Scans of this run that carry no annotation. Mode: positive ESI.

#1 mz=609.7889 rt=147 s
129.1017;4
147.1134;3
167.0815;4
169.1341;4
185.0928;3
195.0760;4
196.0608;9
213.0866;5
215.1394;100
216.1420;10
217.1338;14
226.1541;4
241.0814;4
244.1656;26
245.1276;4
245.1679;4
259.0752;5
277.0852;12
338.1321;4
455.2122;3
488.2853;8
489.2869;3

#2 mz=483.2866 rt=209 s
86.0971;10
98.0600;6
126.0558;6
155.0820;8
167.1179;6
169.1331;7
183.1496;31
184.1523;5
195.1126;13
211.1442;27
215.1393;100
216.1420;11
230.1131;7
284.1230;4
294.1802;12
308.1962;20
312.1922;7
313.1506;5
391.2329;10
409.2429;8
426.2679;5
440.2496;5

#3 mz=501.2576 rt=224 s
116.0705;13
120.0814;15
133.0606;11
136.0758;18
155.0814;36
183.1489;28
204.1388;11
213.0871;29
217.1334;18
229.0963;9
229.1539;16
230.1140;100
231.1154;9
233.1279;17
240.1709;9
245.1295;13
252.1352;13
261.1232;15
273.1596;8
301.1900;12
337.2229;27
365.2185;10

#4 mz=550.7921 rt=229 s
133.0611;6
136.0761;35
155.0818;29
183.1492;29
184.1519;4
211.1440;7
213.0870;17
217.1338;21
230.1139;100
231.1164;10
235.1440;18
240.1707;9
245.1280;15
252.1342;13
263.1391;8
337.2237;36
338.2260;8
365.2178;21
366.2207;5
399.2011;9
439.2889;5
484.2901;4

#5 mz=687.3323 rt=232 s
167.0816;14
169.1335;5
183.1491;9
184.1082;7
185.0923;7
189.0870;7
195.0761;5
197.1286;6
211.1429;6
212.1031;21
217.0818;22
229.1549;100
230.1568;14
244.1292;6
282.0875;6
288.1186;8
309.1446;8
312.1919;6
440.2494;14
516.2088;5
534.2196;15
647.3013;5

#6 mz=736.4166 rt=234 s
116.0700;8
183.1492;5
197.1286;4
200.1378;7
201.1377;11
211.1424;6
213.1235;100
214.1263;10
217.1329;5
229.1541;12
230.1127;5
244.1283;7
245.1285;7
257.1281;12
263.1372;4
308.1971;5
326.2059;11
327.2083;4
409.2428;4
411.2000;5
621.3359;8
638.3485;7

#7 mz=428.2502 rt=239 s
116.0710;22
120.0804;19
130.0646;55
155.0811;19
169.0751;28
169.1335;41
171.1128;36
183.1474;21
197.1283;62
199.1080;39
217.1327;20
229.1496;17
252.1714;16
261.1330;17
263.1409;38
280.1657;24
296.1971;32
298.1748;100
299.1792;20
314.1491;15
397.2441;53
398.2454;19

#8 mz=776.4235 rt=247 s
148.0604;5
169.1333;7
197.1289;11
229.1545;5
230.1132;18
245.1137;100
246.1163;10
296.1967;12
298.1742;5
331.1609;11
342.1805;7
355.1605;5
395.2649;6
455.2644;8
472.2910;7
583.3218;28
584.3255;9
608.3384;5
626.3486;7
707.4074;9
725.4178;17
726.4197;7

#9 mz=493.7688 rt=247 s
110.0718;18
116.0705;96
120.0813;24
136.0757;95
155.0813;100
183.1488;62
211.1429;20
217.1330;70
227.1161;18
229.1546;37
235.1448;45
240.1669;17
245.1283;43
252.1342;35
261.1228;18
263.1379;17
292.1066;19
310.1186;21
337.2234;63
338.2270;17
365.2165;27
399.2003;39

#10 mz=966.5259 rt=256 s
169.1335;6
197.1283;5
229.1544;5
230.1113;3
245.1196;4
263.1380;12
326.2066;4
360.1907;100
361.1937;18
362.2039;7
374.1718;3
381.2109;4
409.2073;15
410.2090;3
419.2278;6
437.1996;4
459.2580;3
508.2750;14
509.2770;7
532.3102;3
550.2815;3
607.3398;8

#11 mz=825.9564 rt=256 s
197.1281;21
199.1081;20
227.1025;46
229.1168;15
230.1135;34
245.1272;11
247.1285;10
296.1960;25
331.1601;23
342.1803;18
344.1810;100
345.1836;18
395.2635;12
455.2642;14
555.3275;9
583.3222;46
584.3257;19
626.3489;19
707.4061;16
708.4053;9
725.4165;33
726.4200;15

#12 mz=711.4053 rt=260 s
197.1288;11
199.1073;49
200.1105;7
227.1026;63
228.1060;8
229.1185;23
245.1270;9
247.1283;12
296.1966;12
298.1756;32
342.1808;22
344.1809;100
345.1839;14
369.2468;8
397.2434;31
398.2468;8
427.2676;9
455.2634;19
472.2881;8
496.3127;29
583.3218;31
584.3243;13

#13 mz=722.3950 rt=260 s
116.0710;54
169.1339;36
171.1120;29
183.1481;24
197.1282;58
199.1095;55
212.1038;23
213.1219;55
227.1041;46
229.1541;100
230.1128;40
244.1291;33
280.1665;31
296.1959;42
298.1764;61
326.2066;31
337.2234;34
344.1833;59
397.2444;66
468.3176;22
496.3104;32
583.3178;25

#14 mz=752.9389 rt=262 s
98.0609;6
116.0701;7
120.0804;5
126.0553;7
169.1324;5
183.1490;8
195.1136;6
197.1268;6
211.1421;6
213.1259;11
229.1523;14
230.1129;5
244.1303;9
263.1387;50
264.1414;13
308.1965;5
326.2103;5
360.1906;100
361.1934;24
362.1966;5
638.3470;6
751.4357;5

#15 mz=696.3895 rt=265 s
86.0972;9
120.0808;9
155.1173;10
183.1123;7
195.1129;11
197.1283;10
200.1382;45
201.1412;8
217.1337;10
228.1332;10
229.1546;10
245.1133;100
246.1158;11
308.1967;9
342.1792;21
427.2666;13
455.2629;15
472.2897;9
583.3215;26
584.3242;11
638.3488;12
639.3506;7

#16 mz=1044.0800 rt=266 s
209.0911;3
245.1132;100
246.1150;12
308.1960;4
342.1791;9
355.1606;7
356.1470;3
373.1687;5
409.2408;3
455.2635;8
472.2900;5
537.3002;3
583.3207;26
584.3238;10
638.3484;4
827.4257;30
828.4299;14
829.4306;4
865.4745;6
926.4938;3
1032.6033;6
1033.6108;4

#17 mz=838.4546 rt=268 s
183.1473;14
185.0901;11
226.1201;12
229.1557;22
244.1277;11
245.1131;58
246.1188;14
326.2065;16
337.2234;16
340.1606;10
342.1826;10
365.2158;12
429.2127;12
457.2083;19
577.2974;11
583.3189;20
584.3232;11
793.4178;27
794.4238;11
821.4163;100
822.4177;48
823.4206;13

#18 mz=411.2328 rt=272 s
182.0846;3
196.0855;3
197.0943;16
198.1011;9
236.1171;4
237.1238;4
252.1495;100
253.1525;14
266.1643;4
297.1702;3
298.1545;12
299.1577;3
365.2320;3
411.2383;60

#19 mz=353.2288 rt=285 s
84.0817;29
87.1036;16
102.0944;15
105.0692;21
110.0731;25
120.0431;14
123.1247;15
135.0758;22
135.0989;17
146.0591;19
165.0952;17
186.0571;29
240.0500;17
247.1693;15
248.1122;17
266.1310;17
273.0217;15
285.1040;16
286.1708;14
305.0672;15
320.0214;19
353.2251;100

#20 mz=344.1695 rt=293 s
84.0809;36
110.0692;33
115.0821;17
120.0788;28
129.1012;19
130.0636;20
156.0810;17
158.0702;31
160.0868;33
164.0468;45
181.0746;20
185.0819;20
187.0982;19
191.0941;21
203.0950;50
215.0644;79
216.0666;25
230.1025;59
231.0967;18
298.1675;39
326.1794;19
344.1685;100

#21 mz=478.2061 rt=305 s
105.0339;100
106.0368;7
116.0710;13
146.0371;9
170.0600;5
186.1005;4
212.1255;20
231.1229;42
232.1268;8
239.0902;4
250.0600;14
259.1179;6
260.1330;4
266.1502;5
267.0886;16
268.0700;36
269.0748;7
335.1483;93
336.1524;17
363.1422;9
381.1486;5
478.2052;47

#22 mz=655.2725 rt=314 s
116.0687;7
120.0788;5
155.0941;4
159.0726;4
193.1314;4
211.1451;6
217.1325;6
226.1113;5
229.1143;5
244.1294;11
263.1411;5
267.9967;4
280.1418;5
294.1803;5
312.8223;4
326.2032;8
332.1492;5
393.2113;6
397.1360;5
519.2838;7
653.2573;4
655.2736;100

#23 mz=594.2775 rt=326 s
98.9831;7
109.1003;8
111.1170;4
112.0845;4
123.1161;6
125.1315;4
129.1032;5
155.0110;65
156.0166;7
183.1131;4
206.0959;5
229.0448;9
234.9775;5
235.1448;5
249.1513;5
261.2390;5
268.2617;5
297.2362;4
299.2566;100
300.2591;29
379.2221;16
435.2458;11

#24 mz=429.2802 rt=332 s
98.9821;12
110.0708;12
116.0677;14
133.0654;17
134.0672;12
147.0542;9
156.0727;10
209.1148;9
213.0622;11
215.0805;9
228.0623;9
264.1221;9
267.0635;10
280.1434;12
297.1331;9
332.3120;10
361.6564;9
374.1442;9
380.2145;10
387.2359;9
427.2382;9
429.2775;100

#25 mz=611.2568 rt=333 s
87.1017;4
95.0858;4
98.9845;6
109.1008;4
116.0692;6
155.0098;29
156.0883;4
184.1715;4
211.0340;7
229.0459;7
229.1167;6
229.1525;5
234.9745;6
247.0596;5
285.2412;100
286.2456;22
287.1148;5
324.1734;4
330.1271;4
439.2290;4
506.1942;4
608.3088;4

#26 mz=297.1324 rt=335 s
79.0579;10
84.0877;9
91.0543;11
95.0889;9
105.0687;48
106.0718;9
107.0838;18
110.0983;9
112.0865;14
127.0730;9
129.0713;11
129.1207;10
131.9909;9
133.0647;100
133.0985;9
158.8545;9
181.0878;9
182.0788;11
207.1244;9
216.1226;11
271.2180;10
281.1742;10

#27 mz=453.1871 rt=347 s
95.0888;8
110.0700;9
118.0780;8
123.1180;8
145.0772;10
145.1035;7
154.1598;8
164.0879;8
167.1396;7
181.1493;8
191.8021;7
207.1129;8
249.1135;7
255.1799;8
303.1147;8
310.2365;8
313.2042;12
319.1114;7
331.2079;9
355.1352;8
450.2282;8
453.1850;100

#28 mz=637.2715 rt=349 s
110.0720;7
121.1034;6
149.1395;7
155.0105;25
156.0783;8
173.0217;5
183.1533;7
201.1267;4
211.0364;9
211.1401;5
226.1124;6
229.0433;10
229.1564;4
234.9762;9
272.9361;4
311.2573;100
312.2585;18
313.2633;5
383.0438;5
404.1693;5
454.1823;5
464.2071;5

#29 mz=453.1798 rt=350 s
95.0839;6
98.9848;18
120.0795;8
121.0841;9
129.1052;6
137.1000;7
139.1113;8
157.0633;6
167.0805;7
195.0630;40
212.0827;8
280.2594;9
281.0978;74
283.1542;7
297.2395;8
298.2416;8
314.1265;22
342.1251;11
367.1340;42
368.1376;13
377.0663;7
453.1759;100

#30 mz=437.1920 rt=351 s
107.0887;3
108.0907;3
110.0716;5
119.0836;3
121.1038;4
123.0805;3
145.1012;4
156.0768;4
171.0217;3
178.0587;3
214.1662;3
239.0901;3
239.1230;3
243.1480;4
262.1425;4
268.2629;9
277.1325;5
297.2419;4
303.1182;12
304.1182;4
308.9530;3
437.1909;100

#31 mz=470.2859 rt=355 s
98.9824;33
105.0742;18
117.0547;31
120.0793;13
135.1164;15
155.0097;62
175.1064;14
184.0762;44
189.1330;17
197.0182;56
205.1973;33
211.0563;14
227.1238;17
229.0331;14
248.0584;19
267.1448;13
297.2413;100
298.2459;34
313.2091;17
399.2333;14
441.6611;13
468.2997;15

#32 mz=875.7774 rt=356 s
86.0954;14
129.1020;21
158.1003;29
203.1207;100
204.1258;13
205.1175;10
216.1329;11
231.0625;17
231.1165;15
243.1336;9
302.1000;13
303.0908;10
347.1353;10
401.1603;10
431.1406;15
437.1904;10
443.1537;12
461.1700;12
501.2190;13
675.2546;10
682.8378;10
804.9329;11

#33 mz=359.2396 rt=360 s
103.0519;1
105.0707;1
133.0657;1
140.0470;2
167.0601;21
168.0631;3
169.0748;1
185.0710;28
185.1119;2
186.0728;4
187.0747;1
194.0659;1
195.0556;6
213.0649;7
214.0702;2
223.0740;2
249.0408;1
296.1194;3
314.1282;11
315.1310;4
316.1355;1
359.2394;100

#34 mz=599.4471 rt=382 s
120.0758;4
216.1110;4
235.1234;5
253.0538;5
263.0445;5
273.1037;4
287.1945;4
293.2050;12
303.1771;4
306.1539;4
308.2204;6
309.1797;4
311.2179;100
312.2208;24
329.1935;4
331.1890;6
333.2070;8
341.1061;4
347.1765;4
368.6952;4
455.0876;4
558.0105;4

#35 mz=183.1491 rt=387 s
84.9466;12
91.0543;13
93.0572;79
106.0650;58
106.0877;12
107.0721;79
108.9646;13
110.9803;13
113.9652;12
115.0520;12
119.0520;15
128.9825;12
135.0504;13
135.0943;14
140.0366;16
142.0684;14
152.0620;39
156.0856;13
167.0696;12
168.0793;50
169.0876;100
170.0911;30

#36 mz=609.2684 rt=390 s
103.0446;4
116.0717;4
154.1007;4
155.0818;4
232.0332;4
281.1878;4
293.8976;4
347.2270;4
355.2428;5
363.0606;4
383.1703;4
395.2323;4
454.1766;4
457.1297;4
477.2331;5
490.5364;4
542.1375;4
544.9365;4
546.3992;4
549.2339;5
550.2556;13
609.2675;100

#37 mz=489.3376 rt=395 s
86.0992;7
114.0438;6
120.0824;13
133.0346;7
135.0897;7
143.0946;6
156.0786;8
161.1301;6
169.0572;7
181.0987;10
195.0867;9
195.1395;6
212.1466;6
249.0667;6
313.2129;6
314.2795;6
317.2064;7
319.0052;6
361.0939;6
393.2691;9
428.3032;6
489.3376;100

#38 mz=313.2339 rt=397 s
93.0703;13
102.0924;10
105.0702;13
111.1207;13
112.0761;12
121.0995;10
149.0595;10
150.0927;12
163.0584;11
173.0764;12
175.0827;13
193.0873;14
203.0766;11
223.1602;10
225.1243;10
245.1421;10
249.1325;15
291.0014;10
296.2022;10
297.1472;11
311.1955;17
313.2362;100

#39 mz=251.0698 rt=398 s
105.0698;29
107.0867;13
119.0838;11
122.0815;12
123.0772;16
133.0643;100
134.0657;11
145.0343;10
149.0935;12
152.0589;17
167.0829;10
168.0833;16
171.0297;13
175.1064;11
177.0633;19
178.0769;17
179.0862;11
181.1067;19
192.8885;10
194.1231;11
195.0770;12
211.0950;10

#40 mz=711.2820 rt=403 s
116.0776;5
141.0665;5
179.0874;5
196.0586;6
197.1690;5
275.1751;6
281.0983;29
282.1055;6
353.8408;5
367.1365;25
383.1783;5
385.2067;6
393.2267;5
395.1574;5
424.2050;5
433.2306;5
438.1929;6
453.1724;21
516.6741;6
539.2077;19
540.2103;6
711.2788;100

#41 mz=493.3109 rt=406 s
84.0805;4
99.1198;4
100.8929;4
108.0805;4
118.0933;5
125.1156;4
127.0843;4
135.1198;4
136.0778;5
152.9702;4
172.0633;4
173.1235;4
175.1090;4
184.9306;5
238.7638;5
243.1190;7
259.1039;5
261.2263;5
263.1478;5
322.1774;4
353.3036;10
493.3118;100

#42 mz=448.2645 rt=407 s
98.0344;21
110.0734;25
167.1270;25
175.9992;20
177.0503;28
186.1246;22
197.0769;20
208.1501;20
215.0517;20
229.0396;21
236.1313;22
247.0256;20
276.1203;41
336.1406;48
357.2140;20
359.0195;22
388.2478;26
389.2422;22
419.1797;22
420.1769;21
437.1866;23
448.2643;100

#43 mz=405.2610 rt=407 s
109.0996;5
112.0488;6
112.9913;5
116.0698;6
130.0638;5
130.0889;8
133.0639;15
140.9979;6
142.0622;7
144.0974;5
155.0721;5
158.0990;5
175.0933;6
178.1311;8
199.1500;5
269.9987;6
292.1556;6
293.1349;6
293.2098;5
354.1475;5
388.1881;6
405.2596;100

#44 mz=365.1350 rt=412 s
95.0850;15
105.0345;15
110.0734;13
116.0715;17
116.9469;12
121.1018;20
130.0526;12
149.0256;15
158.1090;18
161.0998;12
165.0341;13
197.0183;14
201.0085;13
208.1372;14
217.0648;12
265.0602;17
268.1500;12
309.1700;12
319.1757;15
321.0927;15
326.2160;18
365.1330;100

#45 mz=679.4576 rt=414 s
194.1337;3
198.9693;2
206.9787;2
265.2511;2
302.1709;3
316.1713;2
334.1594;2
341.2054;2
351.3213;3
353.1754;3
363.0861;3
365.1385;3
371.1631;3
403.2072;3
433.0443;2
467.2092;4
487.8941;4
506.0391;2
513.6871;3
526.1053;3
599.4341;3
679.4570;100

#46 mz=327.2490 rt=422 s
91.0535;60
93.0684;40
95.1025;34
109.0996;37
128.1060;38
132.0825;47
132.1008;35
139.0294;33
143.0352;37
147.1221;58
148.0977;32
149.0246;100
149.8567;36
156.1035;34
175.0775;32
179.1061;38
192.8721;34
193.1565;35
198.8837;34
219.1727;33
227.0762;37
229.1628;36

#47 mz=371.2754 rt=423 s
94.9784;3
97.0234;4
108.0908;4
123.0762;3
125.0733;4
131.0291;3
140.1026;3
149.0280;3
159.0928;5
164.9243;3
167.0550;4
189.0375;3
220.0946;3
221.1946;4
266.9989;3
271.9259;4
272.8861;4
299.1620;3
308.2933;3
318.9910;3
328.2276;12
371.2764;100

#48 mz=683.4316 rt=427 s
106.0730;4
126.0601;3
129.1068;3
181.9476;4
221.1604;3
247.2099;3
256.9422;4
279.1881;3
301.1374;5
302.1436;6
319.9396;4
341.2310;3
363.1137;3
372.8098;3
388.1278;3
405.1637;3
405.2293;3
407.2499;5
407.2957;3
478.2261;3
501.5642;3
683.4303;100

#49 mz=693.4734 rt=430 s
86.0955;2
89.0606;3
147.0834;3
149.0227;3
272.0701;2
278.1465;2
301.1511;3
323.1602;3
327.9965;2
347.1239;2
361.2196;3
371.2417;2
371.9429;2
375.2932;3
382.1283;2
395.0072;2
405.1814;2
406.2606;3
407.1724;2
505.2168;3
549.4795;2
693.4722;100

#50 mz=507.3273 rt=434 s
97.0664;5
113.0736;5
116.0706;27
127.0416;6
136.0759;20
137.0808;15
140.0813;5
155.0100;5
155.0698;6
160.0619;5
163.1091;5
167.0369;6
193.1977;5
205.1296;8
261.1908;5
279.8959;6
293.0904;5
367.3094;6
381.1910;8
420.1164;5
421.2174;7
507.3260;100

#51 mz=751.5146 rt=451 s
116.0714;4
119.0891;4
177.1163;5
184.1204;5
198.1301;4
204.0975;4
221.1307;4
224.1798;4
233.1243;4
266.0738;4
280.1520;4
343.2234;9
356.1437;5
381.2232;4
388.1941;4
395.2044;5
435.1147;4
439.2500;5
462.2905;4
479.3306;5
501.2314;5
751.5129;100

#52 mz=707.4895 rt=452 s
84.0458;1
89.0597;2
90.0632;1
127.0910;2
134.0865;1
155.0769;1
160.0192;1
173.1339;1
201.1578;1
296.8320;1
315.1824;1
327.2285;4
329.1783;1
343.2144;1
365.1429;1
368.2245;1
376.2449;1
394.2073;1
538.4827;1
564.4983;1
703.2879;1
707.4889;100

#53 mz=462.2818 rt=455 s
120.0816;14
139.0411;10
139.0997;10
162.1348;16
163.1160;11
164.1398;13
181.1216;49
182.1284;16
194.1190;10
199.0309;11
208.0697;10
208.1316;49
209.1410;15
220.8443;10
226.1425;26
290.1356;24
327.2269;11
331.2227;12
345.2340;12
350.1580;26
402.2623;35
462.2793;100

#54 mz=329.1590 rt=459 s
81.0695;7
85.0841;6
100.0739;8
123.1137;6
125.0955;7
129.0186;8
138.0172;9
139.0001;10
146.0702;7
149.1323;6
155.0273;7
164.8732;9
171.0790;6
174.0112;6
183.1158;7
200.1188;6
244.0789;6
257.1557;7
259.2061;6
284.2928;6
326.3784;8
327.2276;100

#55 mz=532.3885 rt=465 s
79.0650;46
87.0445;100
98.0717;39
99.0805;61
100.0878;36
103.0304;42
115.0770;65
117.0900;77
120.0780;32
134.9973;32
157.1244;60
158.9755;44
170.0899;35
175.1317;35
198.1106;32
211.1951;48
219.0930;34
251.2043;32
267.1125;33
300.2424;32
327.2373;61
532.3873;91

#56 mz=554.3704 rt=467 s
117.0887;7
127.1111;5
144.0830;6
148.9745;4
213.0914;5
216.1383;10
230.1596;9
234.1581;8
271.0316;4
278.1408;4
288.1196;6
297.2225;6
303.1771;4
308.1506;8
313.1964;5
389.2473;6
420.2509;5
421.2376;4
447.2946;7
505.3377;4
552.3578;5
554.3704;100

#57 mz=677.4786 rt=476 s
89.0645;1
124.9421;1
131.0791;1
133.0871;2
164.0803;1
173.1365;1
188.1066;2
202.9038;1
267.1482;1
291.2251;1
296.9107;1
323.1973;2
325.0044;1
347.3200;1
350.2772;2
351.2491;4
422.2499;2
508.2860;1
531.3155;2
672.9737;2
675.4201;3
677.4772;100

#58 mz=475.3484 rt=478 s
98.0598;3
130.0887;3
131.0859;3
138.0521;33
138.0863;2
139.0597;3
140.0600;3
145.0676;3
154.0831;6
185.0803;7
186.0866;3
202.8131;3
203.0821;3
225.0687;5
233.1759;3
254.1775;3
305.1669;3
360.2845;3
378.2968;45
379.2987;10
449.3051;3
475.3489;100

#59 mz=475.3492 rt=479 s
93.0702;3
122.0958;3
138.0526;30
139.0714;3
149.0739;3
155.0770;3
167.0717;7
183.0672;3
185.0824;8
186.0881;3
192.0775;3
251.0459;3
251.1394;4
260.1060;3
262.1102;3
292.0804;3
326.0263;3
360.2857;3
378.2945;50
379.3010;7
447.3511;3
475.3483;100

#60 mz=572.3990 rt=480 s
99.0797;26
117.0911;81
175.1367;30
183.0696;30
255.1586;36
298.1645;23
301.1403;25
313.1974;57
326.1699;34
331.2094;45
340.2117;25
371.2398;27
389.2495;100
390.2493;31
429.2804;27
445.2766;30
447.2937;80
448.2877;33
505.3336;66
512.3509;30
545.3669;29
563.3795;43

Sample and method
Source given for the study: environmental samples
Instrument: maXis
Study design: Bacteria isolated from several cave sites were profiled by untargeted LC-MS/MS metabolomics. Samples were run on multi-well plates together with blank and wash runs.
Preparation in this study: C18 reversed-phase UHPLC on a Bruker maXis Impact, positive polarity LC-MS/MS.
Material: bacterial isolate
Setting: cave
Study: Cave Bacteria Metabolic Profiling
Keywords: Cave Bacteria
